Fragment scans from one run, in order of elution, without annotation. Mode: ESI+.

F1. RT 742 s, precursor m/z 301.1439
(121.1016,63) / (165.0090,53) / (170.0667,47) / (231.0902,61) / (233.1150,57)
(254.7305,49) / (299.1098,99) / (299.1420,100) / (299.1805,90) / (299.2199,48)

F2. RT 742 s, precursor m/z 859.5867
(201.0741,78) / (201.0997,36) / (226.9533,37) / (257.1016,64) / (265.9679,33)
(362.9228,31) / (430.9123,31) / (791.4800,100) / (857.5306,53) / (857.6794,35)

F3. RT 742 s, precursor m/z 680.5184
(439.2036,30) / (495.2642,92) / (496.2730,27) / (497.2694,20) / (551.3253,26)
(607.3865,18) / (613.3381,21) / (663.4522,100) / (664.4607,41) / (665.4503,34)

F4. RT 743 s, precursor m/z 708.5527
(439.2025,33) / (495.2659,100) / (496.2685,33) / (551.3277,70) / (552.3322,18)
(553.3362,9) / (607.3914,24) / (663.4536,75) / (664.4581,35) / (665.4593,10)

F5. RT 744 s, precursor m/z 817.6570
(75.8904,13) / (150.1320,11) / (153.1001,11) / (217.1067,14) / (270.9712,11)
(685.4328,53) / (686.4389,27) / (748.4772,14) / (815.5097,100) / (815.6293,11)

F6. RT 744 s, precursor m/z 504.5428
(232.1017,25) / (278.2462,23) / (419.2480,27) / (437.2398,100) / (439.1427,29)
(457.2758,34) / (458.3009,30) / (470.2916,25) / (484.0159,27) / (502.3280,24)

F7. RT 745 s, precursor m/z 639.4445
(165.0146,62) / (271.2711,63) / (306.2054,71) / (343.6938,61) / (462.8608,62)
(569.3113,78) / (570.3082,100) / (636.4130,74) / (637.3702,83) / (637.9133,76)

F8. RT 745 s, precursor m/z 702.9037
(158.9646,45) / (226.9513,68) / (362.9232,27) / (430.9139,68) / (439.1999,54)
(495.2651,100) / (498.9061,19) / (551.3289,41) / (563.5046,25) / (663.4513,59)

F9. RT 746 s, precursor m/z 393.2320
(158.9657,100) / (184.1716,50) / (255.2673,39) / (263.0405,44) / (306.1808,39)
(327.2346,36) / (328.1602,34) / (370.0208,34) / (390.3035,52) / (391.1991,34)

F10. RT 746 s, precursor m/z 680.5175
(383.1417,20) / (439.2047,30) / (495.2653,66) / (496.2680,25) / (551.3270,25)
(552.3333,12) / (607.3887,14) / (663.4520,100) / (664.4563,55) / (665.4540,17)

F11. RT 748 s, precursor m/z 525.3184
(173.8520,16) / (177.0566,15) / (270.2720,18) / (275.1247,19) / (361.1038,16)
(379.9174,18) / (522.3535,18) / (522.5942,89) / (523.2650,17) / (523.5990,100)

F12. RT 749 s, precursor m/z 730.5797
(280.2634,12) / (325.2755,12) / (589.5187,88) / (590.5212,43) / (685.4320,82)
(686.4363,100) / (687.4413,45) / (726.4996,12) / (727.4596,63) / (728.4636,33)

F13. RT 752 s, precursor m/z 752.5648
(120.9745,10) / (164.0157,11) / (589.5510,15) / (693.3811,8) / (709.4232,100)
(710.4271,68) / (711.4244,59) / (712.4225,27) / (713.4199,9) / (752.5626,53)

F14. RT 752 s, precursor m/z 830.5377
(173.0882,16) / (226.9677,15) / (441.2563,13) / (480.2773,11) / (727.8701,12)
(762.5458,100) / (763.5495,81) / (765.5068,17) / (827.7682,16) / (830.5394,36)

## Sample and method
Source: Pseudomonas
Mass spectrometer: maXis
Preparation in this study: Bacterial cultures extracted with ethyl acetate or methanol; LC-MS on a maXis qTOF.
Extract: ethyl acetate
Data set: Pseudomonas Isolates HumanLung CF
